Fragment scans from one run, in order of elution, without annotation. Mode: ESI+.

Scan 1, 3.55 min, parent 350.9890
# ++ (5-20%)
93.079 / 107.088 / 109.076 / 113.026 / 121.049 / 189.053 / 201.108 / 207.062 / 216.065 / 220.163 / 223.039 / 226.196 / 246.148 / 261.099 / 263.096 / 270.047 / 282.175 / 285.037 / 291.127 / 291.215 / 305.132 / 334.141
# +++ (above 20% of base peak)
220.143 / 257.047 / 269.043 / 269.059 / 270.132 / 333.178

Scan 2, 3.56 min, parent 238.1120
# ++ (5-20%)
110.062 / 132.046 / 146.102 / 148.077 / 150.059 / 152.071 / 174.097 / 174.126 / 178.122 / 192.135 / 202.133 / 203.129
# +++ (above 20% of base peak)
91.056 / 98.065 / 105.074 / 122.061 / 131.075 / 131.089 / 133.103 / 136.075 / 137.079 / 141.074 / 143.087 / 148.088 / 161.094 / 165.120 / 202.122 / 220.135

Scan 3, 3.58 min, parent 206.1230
# ++ (5-20%)
83.090 / 95.072 / 107.049 / 107.070 / 120.075 / 121.033 / 122.091 / 124.075 / 126.059 / 137.026 / 144.080 / 148.072 / 148.114 / 162.096 / 164.110 / 174.108 / 175.104 / 188.142 / 188.151 / 206.123
# +++ (above 20% of base peak)
107.060 / 120.081 / 121.087 / 158.101 / 159.105 / 160.105 / 160.113 / 173.123

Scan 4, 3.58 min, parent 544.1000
# +++ (above 20% of base peak)
84.045 / 112.113 / 166.090 / 210.079 / 236.005 / 252.142 / 253.137 / 270.147 / 283.103 / 294.138 / 298.164 / 309.027 / 361.102 / 369.145 / 373.136 / 393.215 / 397.189 / 401.057 / 404.236 / 407.992 / 419.055 / 431.673 / 470.078 / 472.233 / 473.993 / 485.178 / 499.160 / 526.188

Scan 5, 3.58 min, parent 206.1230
# ++ (5-20%)
79.057 / 80.055 / 84.961 / 103.057 / 108.084 / 114.080 / 123.055 / 125.074 / 132.081 / 144.085 / 145.084 / 147.106 / 161.116 / 174.130 / 176.108 / 176.147 / 188.154 / 189.098 / 189.144
# +++ (above 20% of base peak)
106.064 / 107.063 / 121.088 / 121.096 / 132.050 / 159.101 / 159.116 / 160.113 / 188.144

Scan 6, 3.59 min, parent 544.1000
# +++ (above 20% of base peak)
100.117 / 129.056 / 147.122 / 181.089 / 185.172 / 194.118 / 230.150 / 236.005 / 249.038 / 266.082 / 270.172 / 302.102 / 310.102 / 331.103 / 357.095 / 370.150 / 371.100 / 397.208 / 403.163 / 418.084 / 424.218 / 427.353 / 438.276 / 452.958 / 454.237 / 480.172 / 500.049 / 527.203

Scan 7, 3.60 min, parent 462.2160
# +++ (above 20% of base peak)
145.089 / 181.079 / 186.078 / 192.162 / 217.074 / 228.116 / 239.145 / 250.113 / 263.137 / 269.079 / 277.025 / 278.139 / 281.121 / 281.169 / 290.098 / 290.935 / 326.132 / 336.129 / 338.118 / 341.080 / 362.204 / 376.178 / 380.222 / 405.255 / 427.104 / 444.189 / 446.205 / 462.220

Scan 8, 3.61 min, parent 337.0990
# ++ (5-20%)
130.051 / 134.103 / 138.059 / 144.004 / 144.077 / 148.078 / 150.061 / 151.121 / 153.092 / 162.095 / 174.129 / 192.108 / 201.138 / 202.116 / 210.045 / 221.079 / 221.162 / 232.148 / 253.126 / 253.142 / 256.054 / 272.135 / 277.192 / 291.178 / 296.190 / 319.095 / 321.178
# +++ (above 20% of base peak)
166.057

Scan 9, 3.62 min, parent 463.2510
# +++ (above 20% of base peak)
149.068 / 197.057 / 199.072 / 204.993 / 205.083 / 208.063 / 228.093 / 229.095 / 231.049 / 269.147 / 274.151 / 275.174 / 293.153 / 299.059 / 310.013 / 337.074 / 351.121 / 371.081 / 378.185 / 380.060 / 381.167 / 391.187 / 419.170 / 419.336 / 445.283 / 446.093 / 446.222 / 463.253

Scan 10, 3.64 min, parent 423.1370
# +++ (above 20% of base peak)
112.116 / 136.045 / 139.112 / 157.120 / 189.042 / 204.108 / 211.974 / 221.096 / 226.125 / 227.056 / 232.023 / 233.071 / 248.166 / 263.052 / 275.167 / 285.072 / 303.138 / 309.117 / 321.126 / 340.982 / 341.118 / 371.060 / 377.196 / 381.141 / 405.093 / 405.199 / 406.107 / 406.240

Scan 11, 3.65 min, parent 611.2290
# ++ (5-20%)
120.085 / 187.102 / 207.105 / 246.119 / 269.091 / 275.126 / 285.201 / 288.065 / 309.071 / 321.112 / 399.051 / 420.106 / 426.145 / 445.037 / 460.179 / 472.011 / 509.238 / 534.571 / 563.251 / 565.162 / 568.522 / 594.344
# +++ (above 20% of base peak)
242.150 / 287.053 / 431.428 / 449.117 / 513.203 / 564.826

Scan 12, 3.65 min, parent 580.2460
# + (below 5%)
104.108 / 131.050 / 139.036 / 139.121 / 169.140 / 199.112 / 366.976 / 377.135 / 405.169 / 409.128 / 415.226 / 419.179 / 493.150 / 509.504 / 520.277 / 535.213 / 572.171
# ++ (5-20%)
189.062 / 233.068 / 259.085 / 365.148 / 457.245 / 564.070 / 564.206
# +++ (above 20% of base peak)
409.169 / 409.182 / 410.172 / 410.187

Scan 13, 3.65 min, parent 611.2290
# +++ (above 20% of base peak)
112.045 / 143.035 / 144.050 / 265.069 / 285.033 / 287.053 / 287.073 / 287.114 / 317.060 / 317.160 / 335.087 / 381.209 / 383.200 / 400.153 / 400.222 / 441.082 / 449.109 / 457.507 / 482.171 / 496.244 / 513.179 / 513.215 / 532.235 / 555.073 / 572.152 / 575.280 / 590.284 / 594.158

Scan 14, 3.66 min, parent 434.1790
# +++ (above 20% of base peak)
76.029 / 97.030 / 103.048 / 105.075 / 106.082 / 115.043 / 130.088 / 145.050 / 145.057 / 147.092 / 156.143 / 174.158 / 192.161 / 252.200 / 261.135 / 276.095 / 303.140 / 308.174 / 323.204 / 327.066 / 329.005 / 346.166 / 348.008 / 353.116 / 357.187 / 377.143 / 378.200 / 389.176

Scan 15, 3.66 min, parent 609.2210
# +++ (above 20% of base peak)
210.158 / 229.093 / 229.146 / 257.122 / 259.071 / 285.036 / 307.118 / 308.167 / 316.182 / 318.122 / 349.128 / 361.215 / 375.212 / 376.962 / 388.155 / 394.077 / 396.070 / 402.105 / 436.174 / 437.174 / 466.772 / 500.076 / 502.178 / 503.210 / 529.231 / 552.373 / 569.716 / 592.178

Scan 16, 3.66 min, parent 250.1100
# + (below 5%)
107.071 / 108.090 / 116.073 / 119.057 / 120.081 / 122.099 / 134.059 / 134.071 / 147.066 / 150.086 / 160.075 / 162.099 / 164.118 / 187.110 / 190.088 / 194.093 / 233.143
# ++ (5-20%)
121.093 / 131.061 / 135.084 / 148.074 / 150.095 / 160.113 / 161.131 / 163.117 / 174.093 / 205.136
# +++ (above 20% of base peak)
204.140

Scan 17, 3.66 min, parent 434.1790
# +++ (above 20% of base peak)
73.029 / 85.033 / 105.072 / 111.079 / 126.062 / 145.055 / 145.071 / 160.137 / 162.083 / 174.149 / 181.064 / 202.112 / 212.123 / 243.124 / 261.128 / 286.141 / 327.151 / 334.003 / 345.199 / 349.183 / 374.194 / 375.196 / 375.207 / 389.224 / 391.120 / 416.307 / 417.148 / 418.166

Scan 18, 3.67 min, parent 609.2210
# +++ (above 20% of base peak)
178.165 / 234.049 / 263.175 / 265.065 / 287.054 / 324.152 / 327.082 / 335.145 / 336.057 / 337.070 / 362.058 / 400.175 / 403.158 / 411.047 / 429.210 / 449.102 / 449.188 / 461.071 / 487.130 / 505.175 / 527.028 / 528.243 / 551.185 / 565.291 / 569.119 / 573.376 / 592.281 / 592.342

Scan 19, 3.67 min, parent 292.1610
# ++ (5-20%)
91.056 / 105.068 / 107.066 / 114.099 / 120.079 / 125.099 / 135.099 / 148.112 / 166.092 / 176.146 / 177.146 / 178.053 / 178.086 / 190.084 / 190.123 / 192.101 / 199.230 / 203.125 / 204.109 / 210.156 / 211.105 / 234.147 / 246.186 / 274.153 / 275.172
# +++ (above 20% of base peak)
134.098 / 136.046 / 166.054

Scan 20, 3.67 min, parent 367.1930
# +++ (above 20% of base peak)
118.063 / 122.090 / 131.051 / 135.027 / 143.119 / 157.086 / 160.097 / 176.112 / 189.118 / 189.932 / 193.095 / 194.116 / 202.127 / 207.074 / 210.077 / 233.054 / 249.080 / 249.104 / 255.100 / 269.119 / 285.049 / 291.026 / 307.123 / 332.170 / 349.211 / 350.173 / 351.097 / 351.185

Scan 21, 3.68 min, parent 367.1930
# +++ (above 20% of base peak)
88.074 / 95.052 / 98.028 / 112.108 / 112.115 / 120.088 / 163.077 / 165.025 / 165.097 / 166.050 / 176.115 / 178.120 / 192.065 / 192.105 / 208.051 / 220.107 / 250.125 / 251.117 / 255.095 / 268.133 / 286.204 / 287.249 / 295.098 / 306.142 / 306.186 / 349.130 / 349.211 / 350.240

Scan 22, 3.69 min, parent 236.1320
# ++ (5-20%)
77.038 / 79.056 / 93.035 / 105.071 / 106.075 / 107.072 / 118.072 / 121.028 / 130.066 / 132.080 / 132.087 / 137.073 / 145.090 / 148.112 / 149.060 / 158.102 / 160.108 / 161.119 / 172.117 / 176.137 / 176.153 / 193.052
# +++ (above 20% of base peak)
106.064 / 106.071 / 149.024 / 160.115 / 176.145 / 178.126

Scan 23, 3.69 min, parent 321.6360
# ++ (5-20%)
110.113 / 112.120 / 114.096 / 147.110 / 148.113 / 149.023 / 153.075 / 157.103 / 157.999 / 166.088 / 167.090 / 175.114 / 195.078 / 198.094 / 203.092 / 212.076 / 234.119 / 235.089 / 239.143 / 255.131 / 262.142 / 276.149
# +++ (above 20% of base peak)
158.091 / 168.094 / 193.066 / 201.095 / 229.088 / 304.192

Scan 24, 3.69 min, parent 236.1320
# ++ (5-20%)
79.055 / 105.071 / 107.071 / 107.080 / 118.063 / 123.076 / 132.079 / 134.109 / 135.108 / 144.084 / 145.092 / 146.097 / 149.059 / 149.069 / 155.088 / 161.118 / 162.124 / 172.112 / 174.134 / 176.156 / 177.092 / 178.129 / 193.044 / 208.139
# +++ (above 20% of base peak)
106.066 / 149.023 / 160.112 / 176.143

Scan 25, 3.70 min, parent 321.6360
# ++ (5-20%)
85.063 / 112.119 / 114.090 / 136.074 / 149.111 / 162.091 / 165.088 / 167.088 / 169.064 / 172.118 / 176.108 / 177.073 / 177.091 / 180.119 / 193.065 / 204.109 / 205.048 / 215.014 / 218.115 / 240.121 / 256.163 / 277.200 / 286.180 / 295.182
# +++ (above 20% of base peak)
201.096 / 211.079 / 229.078 / 229.087

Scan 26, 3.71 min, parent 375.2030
# +++ (above 20% of base peak)
95.063 / 105.037 / 109.049 / 110.097 / 111.086 / 127.070 / 133.061 / 156.082 / 157.123 / 160.077 / 175.159 / 179.037 / 222.058 / 232.098 / 238.127 / 240.154 / 250.072 / 252.151 / 259.011 / 269.109 / 270.983 / 272.125 / 275.152 / 293.051 / 322.099 / 335.107 / 358.188 / 358.205

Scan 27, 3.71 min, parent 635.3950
# +++ (above 20% of base peak)
90.934 / 160.065 / 205.095 / 230.112 / 246.154 / 261.072 / 354.173 / 369.653 / 374.049 / 383.097 / 386.142 / 398.077 / 405.132 / 417.145 / 463.288 / 492.658 / 496.168 / 503.132 / 547.049 / 556.177 / 563.341 / 572.294 / 575.347 / 590.263 / 601.253 / 617.143 / 618.187 / 618.395

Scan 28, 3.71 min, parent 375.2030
# ++ (5-20%)
166.122 / 169.089 / 191.068 / 213.039 / 216.058 / 224.076 / 290.144 / 294.126
# +++ (above 20% of base peak)
97.072 / 116.105 / 131.060 / 156.148 / 173.076 / 193.160 / 218.081 / 221.924 / 225.044 / 227.104 / 232.985 / 245.091 / 255.120 / 330.208 / 334.844 / 335.115 / 345.115 / 357.026 / 358.182 / 358.236

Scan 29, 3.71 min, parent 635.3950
# +++ (above 20% of base peak)
112.117 / 197.083 / 239.088 / 243.115 / 287.119 / 294.168 / 318.037 / 326.143 / 341.097 / 358.120 / 366.160 / 370.225 / 373.120 / 378.041 / 387.197 / 391.179 / 404.185 / 407.169 / 429.062 / 438.116 / 479.159 / 494.192 / 522.322 / 561.146 / 565.669 / 590.097 / 617.245 / 619.071

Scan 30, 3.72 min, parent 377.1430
# +++ (above 20% of base peak)
58.069 / 144.074 / 147.063 / 148.065 / 150.093 / 152.065 / 168.077 / 187.116 / 204.150 / 208.155 / 217.034 / 222.107 / 229.147 / 237.106 / 238.203 / 239.175 / 273.124 / 279.107 / 318.777 / 319.167 / 319.190 / 324.208 / 331.193 / 337.162 / 348.120 / 358.959 / 359.158 / 377.148

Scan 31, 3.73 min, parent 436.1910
# +++ (above 20% of base peak)
140.108 / 149.065 / 151.088 / 160.044 / 172.135 / 197.150 / 207.067 / 210.165 / 244.124 / 247.089 / 251.190 / 255.123 / 261.130 / 275.174 / 285.134 / 287.088 / 293.105 / 299.108 / 304.136 / 304.183 / 311.178 / 340.226 / 375.190 / 379.201 / 392.174 / 394.212 / 418.229 / 418.256

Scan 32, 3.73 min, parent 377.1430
# +++ (above 20% of base peak)
72.045 / 106.038 / 108.081 / 157.096 / 163.054 / 182.076 / 186.132 / 188.083 / 201.108 / 209.132 / 216.101 / 227.112 / 234.133 / 242.101 / 261.129 / 278.167 / 279.156 / 285.079 / 287.174 / 291.119 / 300.196 / 305.149 / 308.144 / 313.119 / 319.141 / 319.185 / 319.210 / 359.182

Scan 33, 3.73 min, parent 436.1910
# +++ (above 20% of base peak)
139.121 / 141.023 / 167.070 / 173.120 / 192.166 / 199.036 / 206.115 / 216.106 / 225.114 / 231.091 / 265.071 / 277.137 / 283.115 / 285.895 / 299.105 / 319.152 / 327.084 / 329.104 / 333.091 / 345.181 / 349.187 / 354.102 / 355.161 / 360.183 / 370.285 / 408.132 / 418.226 / 419.173

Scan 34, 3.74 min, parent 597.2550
# ++ (5-20%)
225.082 / 302.044 / 320.121 / 345.206 / 362.095 / 373.115 / 380.801 / 394.919 / 415.198 / 419.181 / 437.236 / 438.207 / 451.209 / 503.198 / 553.175 / 578.292 / 579.247 / 579.324 / 579.747 / 580.345
# +++ (above 20% of base peak)
71.038 / 310.151 / 314.128 / 325.171 / 348.103 / 425.169 / 511.563 / 539.726

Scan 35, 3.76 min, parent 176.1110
# ++ (5-20%)
69.037 / 77.040 / 77.046 / 79.055 / 80.045 / 92.015 / 97.001 / 103.063 / 103.068 / 107.042 / 110.060 / 115.049 / 115.056 / 133.065 / 133.083 / 133.091 / 145.091 / 146.100 / 148.079 / 158.061 / 158.087 / 161.054
# +++ (above 20% of base peak)
130.062 / 130.072 / 131.069 / 160.109 / 160.116 / 161.117

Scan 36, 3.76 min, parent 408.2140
# +++ (above 20% of base peak)
104.106 / 109.042 / 129.058 / 136.056 / 157.047 / 168.142 / 188.109 / 190.137 / 206.101 / 216.097 / 220.134 / 245.124 / 247.074 / 251.100 / 262.110 / 273.091 / 275.156 / 278.095 / 298.980 / 305.109 / 321.051 / 322.122 / 323.214 / 326.181 / 330.191 / 343.686 / 372.239 / 391.173

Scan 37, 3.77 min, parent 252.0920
# + (below 5%)
91.051 / 93.071 / 119.093 / 120.044 / 123.084 / 132.079 / 133.106 / 148.041 / 161.095 / 207.114 / 224.125
# ++ (5-20%)
207.128 / 234.114
# +++ (above 20% of base peak)
206.118 / 206.128

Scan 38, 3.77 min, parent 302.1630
# ++ (5-20%)
79.056 / 82.066 / 86.058 / 98.102 / 134.094 / 138.055 / 152.103 / 154.139 / 172.115 / 182.012 / 203.111 / 214.092 / 220.172 / 221.129 / 228.143 / 232.134 / 237.172 / 239.180 / 242.199 / 244.129 / 256.160 / 257.193 / 261.154 / 285.172
# +++ (above 20% of base peak)
238.181 / 238.196 / 239.187 / 256.193

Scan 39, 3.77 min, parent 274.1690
# + (below 5%)
95.085 / 98.097 / 112.047 / 122.065 / 144.081 / 146.098 / 147.044 / 173.100 / 174.150 / 176.109 / 187.026 / 191.056 / 192.098 / 229.174 / 234.039 / 234.051 / 255.153
# ++ (5-20%)
168.057 / 175.037 / 175.045 / 216.033
# +++ (above 20% of base peak)
215.028 / 233.037

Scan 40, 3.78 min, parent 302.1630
# + (below 5%)
107.087 / 176.043 / 203.154 / 220.173 / 258.119 / 285.169 / 287.034
# ++ (5-20%)
105.074 / 109.103 / 118.077 / 119.088 / 121.067 / 135.101 / 149.061 / 151.094 / 156.053 / 162.130 / 164.109 / 187.087 / 221.064 / 239.140 / 239.181 / 256.078 / 257.200 / 284.094 / 284.164
# +++ (above 20% of base peak)
238.182 / 256.194

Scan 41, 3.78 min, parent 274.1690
# + (below 5%)
120.087 / 129.070 / 132.057 / 146.101 / 158.100 / 168.053 / 168.063 / 176.107 / 183.056 / 188.104 / 189.023 / 192.072 / 212.102 / 221.038
# ++ (5-20%)
98.098 / 138.021 / 147.047 / 169.066 / 174.095 / 193.095 / 216.026 / 216.037 / 233.032 / 233.045 / 234.037 / 246.193
# +++ (above 20% of base peak)
175.040 / 215.027

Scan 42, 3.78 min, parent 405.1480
# +++ (above 20% of base peak)
105.074 / 107.044 / 117.071 / 124.090 / 150.098 / 165.105 / 170.085 / 174.147 / 205.080 / 214.171 / 215.146 / 221.978 / 227.133 / 231.080 / 264.088 / 271.143 / 275.117 / 279.083 / 289.087 / 305.165 / 322.929 / 323.126 / 347.084 / 347.158 / 348.117 / 361.184 / 387.188 / 388.252

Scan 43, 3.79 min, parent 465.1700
# +++ (above 20% of base peak)
84.041 / 120.071 / 128.105 / 149.067 / 149.099 / 218.111 / 234.188 / 239.105 / 251.126 / 266.183 / 269.106 / 292.184 / 307.098 / 348.098 / 366.109 / 366.236 / 395.095 / 395.205 / 402.482 / 405.213 / 406.270 / 407.192 / 408.197 / 420.238 / 447.192 / 448.193 / 448.272 / 448.301

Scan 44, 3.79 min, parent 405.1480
# +++ (above 20% of base peak)
116.076 / 117.115 / 132.097 / 156.143 / 166.065 / 175.147 / 217.117 / 219.164 / 235.018 / 241.096 / 275.115 / 283.033 / 289.093 / 305.159 / 307.132 / 317.157 / 343.176 / 344.177 / 352.007 / 357.149 / 359.164 / 360.136 / 364.093 / 365.138 / 369.228 / 375.242 / 387.191 / 387.223

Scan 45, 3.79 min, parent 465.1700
# +++ (above 20% of base peak)
88.043 / 129.060 / 159.077 / 173.085 / 173.111 / 175.080 / 175.153 / 211.097 / 233.075 / 233.124 / 280.036 / 284.167 / 286.090 / 288.112 / 295.027 / 304.045 / 328.131 / 352.134 / 385.166 / 405.184 / 407.029 / 407.184 / 418.282 / 421.300 / 429.217 / 447.204 / 447.268 / 465.164

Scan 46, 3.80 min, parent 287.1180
# ++ (5-20%)
83.094 / 106.055 / 108.080 / 109.070 / 109.103 / 117.048 / 125.093 / 132.077 / 135.046 / 147.079 / 160.047 / 160.071 / 175.131 / 183.015 / 184.087 / 206.121 / 209.081 / 229.111 / 269.070
# +++ (above 20% of base peak)
108.087 / 137.028 / 153.012 / 153.021 / 173.078 / 177.075 / 185.035 / 227.134 / 231.067

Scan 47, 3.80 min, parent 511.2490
# +++ (above 20% of base peak)
177.053 / 215.097 / 220.107 / 224.137 / 236.118 / 237.139 / 242.165 / 249.163 / 283.168 / 303.030 / 308.122 / 320.051 / 321.143 / 331.033 / 343.121 / 351.133 / 361.166 / 407.134 / 423.228 / 425.220 / 431.698 / 453.216 / 454.247 / 460.160 / 469.268 / 493.230 / 494.203 / 494.744

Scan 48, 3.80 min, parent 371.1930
# ++ (5-20%)
122.026 / 123.060 / 126.105 / 131.079 / 180.119 / 182.136 / 187.106 / 201.148 / 213.170 / 214.158 / 225.148 / 234.083 / 237.117 / 241.124 / 246.076 / 255.127 / 262.238 / 267.120 / 280.063 / 290.088 / 290.111 / 305.340 / 313.118 / 354.156
# +++ (above 20% of base peak)
112.112 / 114.093 / 205.063 / 230.165

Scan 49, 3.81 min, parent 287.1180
# ++ (5-20%)
83.093 / 102.025 / 103.057 / 107.050 / 108.087 / 122.101 / 124.083 / 141.049 / 142.124 / 148.125 / 149.067 / 153.025 / 155.085 / 158.095 / 160.125 / 162.028 / 166.079 / 180.085 / 183.017 / 187.120 / 205.088 / 219.062 / 245.133 / 257.148 / 270.110 / 271.119
# +++ (above 20% of base peak)
153.015 / 173.081

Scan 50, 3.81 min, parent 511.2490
# +++ (above 20% of base peak)
115.095 / 129.060 / 153.055 / 174.153 / 190.056 / 196.137 / 214.075 / 219.075 / 230.152 / 245.043 / 254.094 / 259.172 / 272.937 / 297.145 / 297.213 / 318.173 / 322.192 / 354.235 / 378.092 / 397.182 / 420.078 / 471.023 / 471.112 / 475.218 / 476.242 / 493.245 / 494.184 / 494.228

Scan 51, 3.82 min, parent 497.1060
# +++ (above 20% of base peak)
120.070 / 130.128 / 136.077 / 146.068 / 147.068 / 183.140 / 217.095 / 249.023 / 261.169 / 296.072 / 321.092 / 321.108 / 328.064 / 329.187 / 340.191 / 355.135 / 363.238 / 368.979 / 369.282 / 374.970 / 383.172 / 400.219 / 423.318 / 433.210 / 440.101 / 440.211 / 479.106 / 479.260

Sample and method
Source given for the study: cover crops
Preparation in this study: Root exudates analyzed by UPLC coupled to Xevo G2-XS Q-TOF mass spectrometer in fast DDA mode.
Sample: material: root exudate
Dataset: CoverCrop RootExudates LCMS/MS DDA
Accession: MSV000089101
